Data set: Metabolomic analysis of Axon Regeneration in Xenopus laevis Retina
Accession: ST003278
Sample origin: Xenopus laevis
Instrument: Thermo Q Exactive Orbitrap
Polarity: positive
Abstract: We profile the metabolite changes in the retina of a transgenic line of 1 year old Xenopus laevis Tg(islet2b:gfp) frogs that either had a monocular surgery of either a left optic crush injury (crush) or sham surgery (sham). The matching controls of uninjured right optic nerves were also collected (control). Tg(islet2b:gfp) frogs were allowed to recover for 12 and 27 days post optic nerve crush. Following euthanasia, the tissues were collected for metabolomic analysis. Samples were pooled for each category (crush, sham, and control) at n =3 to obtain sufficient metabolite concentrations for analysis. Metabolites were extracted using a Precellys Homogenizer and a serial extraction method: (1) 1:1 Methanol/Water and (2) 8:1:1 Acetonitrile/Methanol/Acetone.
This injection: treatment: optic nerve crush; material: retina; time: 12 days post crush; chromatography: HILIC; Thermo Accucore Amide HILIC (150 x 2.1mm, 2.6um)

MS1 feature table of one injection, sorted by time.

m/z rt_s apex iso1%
136.112 34 2.0e5 -
130.123 34 2.0e5 -
368.352 34 1.9e5 -
368.289 34 1.9e5 -
302.284 34 1.8e5 -
283.175 34 1.8e5 -
172.133 34 1.8e5 -
120.081 34 1.8e5 -
355.124 34 1.8e5 -
536.364 34 1.7e5 -
138.091 34 1.7e5 -
206.102 34 1.7e5 -
200.237 34 1.7e5 -
99.056 34 1.7e5 -
509.287 34 1.6e5 -
122.073 34 1.6e5 -
560.415 34 1.6e5 -
830.502 34 1.6e5 -
190.107 34 1.6e5 -
403.193 34 1.6e5 -
168.123 34 1.6e5 -
452.321 34 1.5e5 -
224.185 34 1.5e5 -
508.320 34 1.5e5 -
796.540 34 1.5e5 -
183.162 34 1.3e5 -
361.146 34 1.2e5 -
474.291 34 1.1e5 -
159.113 34 1.1e5 -
157.170 34 1.1e5 -
210.170 34 1.1e5 -
178.122 34 1.0e5 -
368.177 34 1.0e5 -
88.112 40 8.2e5 -
263.088 40 7.2e5 -
282.315 40 4.4e5 -
203.175 40 3.3e5 -
305.156 40 2.0e5 -
103.095 40 2.0e5 -
167.154 40 1.9e5 -
342.336 40 1.5e5 -
91.054 40 8.2e4 -
789.329 40 7.7e4 -
100.087 42 6.0e5 -
102.128 46 4.9e5 -
100.112 46 3.5e5 -
138.066 47 1.2e6 -
84.081 47 2.6e5 -
106.086 47 2.2e5 -
122.081 47 1.3e5 -
83.053 49 9.1e4 -
83.056 50 2.7e5 -
83.041 51 7.8e4 -
69.045 53 9.8e5 -
279.084 53 1.4e5 -
196.154 53 1.0e5 -
203.995 54 8.7e4 -
100.112 55 6.4e5 8
199.001 55 2.0e5 -
378.357 55 1.5e5 -
212.149 56 1.0e6 -
296.242 56 1.0e6 -
284.206 56 1.0e6 -
263.088 56 7.8e5 -
102.128 56 6.8e5 -
273.166 56 5.0e5 -
353.144 56 4.9e5 -
115.123 56 4.4e5 -
322.135 56 4.2e5 24
217.104 56 3.9e5 -
350.166 56 3.8e5 -
281.099 56 3.7e5 -
428.336 56 3.4e5 -
337.145 56 3.2e5 -
284.322 56 3.1e5 -
239.148 56 3.0e5 -
277.113 56 2.9e5 -
305.156 56 2.9e5 -
101.071 56 2.9e5 -
261.130 56 2.8e5 -
364.341 56 2.8e5 -
366.291 56 2.8e5 -
217.077 56 2.7e5 -
568.341 56 2.6e5 33
326.253 56 2.6e5 -
372.258 56 2.3e5 -
621.438 56 2.2e5 -
495.089 56 2.2e5 -
578.904 56 2.2e5 -
270.278 56 2.1e5 -
602.236 56 2.1e5 -
301.204 56 2.0e5 -
202.180 56 2.0e5 -
511.084 56 2.0e5 -
312.216 56 2.0e5 -
279.084 56 2.0e5 -
119.118 56 1.9e5 -
557.178 56 1.9e5 -
354.284 56 1.9e5 -
295.087 56 1.9e5 -
160.133 56 1.8e5 -
564.888 56 1.7e5 -
349.182 56 1.7e5 -
418.271 56 1.5e5 -
564.357 56 1.5e5 -
516.388 56 1.4e5 -
215.125 56 1.4e5 -
228.232 56 1.3e5 -
296.294 56 1.3e5 -
554.904 56 1.3e5 -
338.166 56 1.3e5 -
743.451 56 1.2e5 -
546.398 56 1.2e5 -
436.263 56 1.1e5 -
344.326 56 1.0e5 -
327.300 56 9.5e4 -
591.936 56 9.5e4 -
287.340 56 9.4e4 -
384.310 56 9.0e4 -
401.308 56 9.0e4 -
319.282 56 8.7e4 -
214.252 56 8.5e4 -
550.872 56 8.4e4 -
368.176 56 8.3e4 -
521.334 56 8.0e4 -
114.111 56 7.9e4 -
157.097 56 7.6e4 -
310.221 56 7.6e4 -
84.081 57 6.1e5 -
143.081 57 1.2e5 -
116.071 57 1.0e5 -
81.047 57 9.0e4 -
91.114 59 4.0e5 -
100.076 60 1.1e5 -
132.102 61 1.3e6 7
263.088 61 9.4e5 22
87.100 61 9.3e5 -
282.315 61 9.2e5 20
105.111 61 9.1e5 -
69.045 61 7.5e5 -
273.166 61 6.7e5 -
346.309 61 6.3e5 -
353.144 61 6.1e5 36
79.990 61 5.4e5 -
277.113 61 5.2e5 -
217.104 61 5.0e5 -
305.156 61 4.6e5 -
261.130 61 4.4e5 -
203.175 61 3.7e5 -
119.118 61 3.5e5 -
284.324 61 3.0e5 -
506.323 61 2.8e5 32
312.289 61 2.7e5 -
167.154 61 2.5e5 -
160.133 61 2.4e5 -
349.182 61 2.3e5 -
279.084 61 2.2e5 -
296.294 61 2.2e5 -
331.208 61 1.9e5 -
155.154 61 1.9e5 -
371.091 61 1.8e5 -
334.337 61 1.7e5 -
365.156 61 1.6e5 -
342.336 61 1.6e5 -
313.198 61 1.6e5 -
101.108 61 1.5e5 -
144.138 61 1.5e5 -
409.182 61 1.4e5 -
493.312 61 1.3e5 -
75.094 61 1.3e5 -
172.169 61 1.3e5 -
91.054 61 1.1e5 -
188.164 61 1.1e5 -
429.339 61 1.0e5 -
437.235 61 1.0e5 -
574.910 61 1.0e5 -
300.316 61 9.7e4 -
180.174 61 8.8e4 -
453.208 61 7.9e4 -
84.081 63 8.0e5 7
100.087 65 3.4e5 -
129.138 67 1.3e5 -
83.081 67 9.0e4 -
263.088 71 5.1e5 -
269.214 71 9.3e4 -
91.054 71 9.1e4 -
279.083 72 1.3e5 -
203.175 75 2.7e5 -
284.322 76 2.4e5 -
119.118 76 1.6e5 -
69.045 80 8.0e5 4
278.232 80 1.7e5 -
193.143 80 8.8e4 -
81.044 81 8.8e4 -
94.065 83 1.8e5 -
114.066 83 1.4e5 -
83.056 85 2.4e5 -
83.068 85 1.4e5 -
203.175 87 2.9e5 -
119.118 87 2.1e5 -
160.133 87 1.8e5 -
83.059 88 5.5e5 -
186.185 88 9.8e4 -
252.216 88 8.7e4 -
448.362 89 8.5e4 -
69.045 90 1.0e6 -
84.058 90 7.4e5 -
313.198 90 1.2e5 -
257.178 90 1.1e5 -
91.054 90 1.1e5 -
283.174 90 9.9e4 -
71.074 90 9.3e4 -
393.208 90 9.2e4 -
108.057 90 9.2e4 -
578.904 90 8.4e4 -
299.269 90 8.1e4 -
105.111 91 6.5e5 -
115.123 91 5.0e5 -
273.167 91 4.5e5 -
79.990 91 3.4e5 -
277.113 91 2.9e5 -
147.121 91 2.6e5 -
305.156 91 2.2e5 -
261.130 91 2.2e5 -
312.289 91 2.1e5 -
284.337 91 2.0e5 -
279.083 91 1.7e5 -
110.071 91 1.6e5 -
296.294 91 1.5e5 -
202.180 91 1.4e5 -
264.092 91 1.4e5 -
516.388 91 1.3e5 -
479.295 91 1.3e5 -
220.205 91 1.2e5 -
349.182 91 1.2e5 -
172.169 91 9.3e4 -
409.182 91 8.4e4 -
144.102 91 8.1e4 -
203.995 91 7.8e4 -
365.156 91 7.6e4 -
133.105 92 7.6e4 -
95.062 93 1.0e5 -
84.058 96 7.5e5 6
268.211 96 6.8e5 -
195.122 96 6.7e5 -
100.112 96 6.2e5 -
71.025 96 5.8e5 -
102.128 96 5.8e5 7
100.087 96 5.7e5 -
80.050 96 2.9e5 -
284.339 96 2.9e5 -
149.082 96 2.2e5 -
143.081 96 1.8e5 -
345.230 96 1.7e5 -
326.157 96 1.5e5 -
199.001 96 1.5e5 -
304.247 96 1.1e5 -
252.019 96 1.1e5 -
107.061 96 1.0e5 -
574.910 96 9.8e4 -
91.054 96 9.8e4 -
394.352 96 8.0e4 -
241.183 97 1.6e5 -
278.067 97 1.4e5 -
266.195 97 1.2e5 -
132.102 107 1.4e6 8
344.227 107 1.2e6 -
69.045 107 1.1e6 -
263.088 107 1.1e6 18
113.107 107 1.1e6 7
282.315 107 8.5e5 21
353.144 107 7.7e5 20
84.058 107 6.3e5 -
566.344 107 6.2e5 40
346.309 107 6.1e5 24
320.288 107 5.9e5 19
79.990 107 5.1e5 -
277.077 107 4.8e5 20
103.095 107 4.6e5 -
476.305 107 4.6e5 18
328.232 107 4.5e5 -
277.113 107 3.9e5 25
196.206 107 3.7e5 -
296.294 107 3.3e5 -
434.266 107 3.2e5 -
336.273 107 3.2e5 19
462.297 107 3.0e5 -
387.086 107 3.0e5 29
305.156 107 3.0e5 -
400.305 107 2.9e5 -
270.278 107 2.8e5 -
326.253 107 2.4e5 -
320.294 107 2.4e5 24
239.148 107 2.4e5 -
158.154 107 2.3e5 -
371.091 107 2.3e5 -
742.448 107 2.2e5 -
242.284 107 2.0e5 -
108.058 107 2.0e5 -
374.341 107 1.8e5 -
71.074 107 1.7e5 -
301.204 107 1.7e5 -
331.208 107 1.7e5 -
372.258 107 1.7e5 -
144.138 107 1.7e5 -
228.232 107 1.7e5 -
101.108 107 1.6e5 -
516.388 107 1.6e5 -
174.185 107 1.5e5 -
313.198 107 1.5e5 -
405.052 107 1.5e5 -
172.169 107 1.5e5 -
393.208 107 1.5e5 -
409.182 107 1.4e5 -
354.284 107 1.3e5 -
365.156 107 1.3e5 -
87.094 107 1.2e5 -
361.145 107 1.1e5 -
527.273 107 1.1e5 -
242.247 107 1.1e5 -
129.138 107 1.1e5 -
464.294 107 1.0e5 -
493.312 107 9.9e4 -
271.151 107 9.8e4 -
321.130 107 9.7e4 -
342.101 107 9.7e4 -
158.117 107 9.5e4 -
453.208 107 9.4e4 -
254.159 107 9.0e4 -
449.286 107 8.9e4 -
403.081 107 8.5e4 -
590.425 107 8.4e4 -
212.200 107 8.4e4 -
254.283 107 8.1e4 -
460.275 107 8.0e4 -
340.393 107 7.9e4 -
120.057 107 7.7e4 -
122.073 107 7.7e4 -
360.361 109 1.2e6 26
388.253 109 9.4e5 19
532.383 109 7.7e5 34
251.185 109 7.3e5 -
488.357 109 7.0e5 34
308.242 109 6.9e5 15
576.409 109 6.5e5 34
522.318 109 6.2e5 30
100.112 109 6.1e5 -
432.279 109 6.0e5 -
273.166 109 6.0e5 15
233.201 109 5.9e5 15
118.086 109 5.7e5 -
337.145 109 5.7e5 25
478.292 109 5.5e5 -
610.370 109 5.4e5 40
444.331 109 5.0e5 -
620.435 109 5.0e5 36
118.123 109 4.9e5 -
654.396 109 4.3e5 39
217.104 109 3.9e5 -
203.175 109 3.7e5 -
698.422 109 3.4e5 46
350.325 109 3.3e5 -
119.118 109 3.3e5 -
318.278 109 3.2e5 -
312.289 109 3.1e5 24
326.377 109 3.0e5 33
336.310 109 2.9e5 21
160.133 109 2.9e5 -
520.331 109 2.8e5 24
366.291 109 2.7e5 29
350.166 109 2.7e5 33
472.362 109 2.7e5 -
347.130 109 2.6e5 22
312.216 109 2.5e5 26
261.130 109 2.5e5 -
285.327 109 2.5e5 -
495.089 109 2.5e5 34
338.260 109 2.4e5 -
708.487 109 2.3e5 47
167.154 109 2.2e5 -
155.154 109 2.1e5 -
349.182 109 2.1e5 -
153.138 109 2.0e5 -
270.315 109 2.0e5 -
511.084 109 2.0e5 -
557.178 109 1.9e5 -
278.066 109 1.8e5 -
312.362 109 1.8e5 -
295.088 109 1.7e5 -
280.190 109 1.7e5 -
786.475 109 1.6e5 35
215.125 109 1.6e5 -
130.123 109 1.4e5 -
297.246 109 1.4e5 -
480.289 109 1.4e5 -
186.185 109 1.4e5 -
752.514 109 1.3e5 -
71.082 109 1.3e5 -
291.216 109 1.2e5 -
272.294 109 1.2e5 -
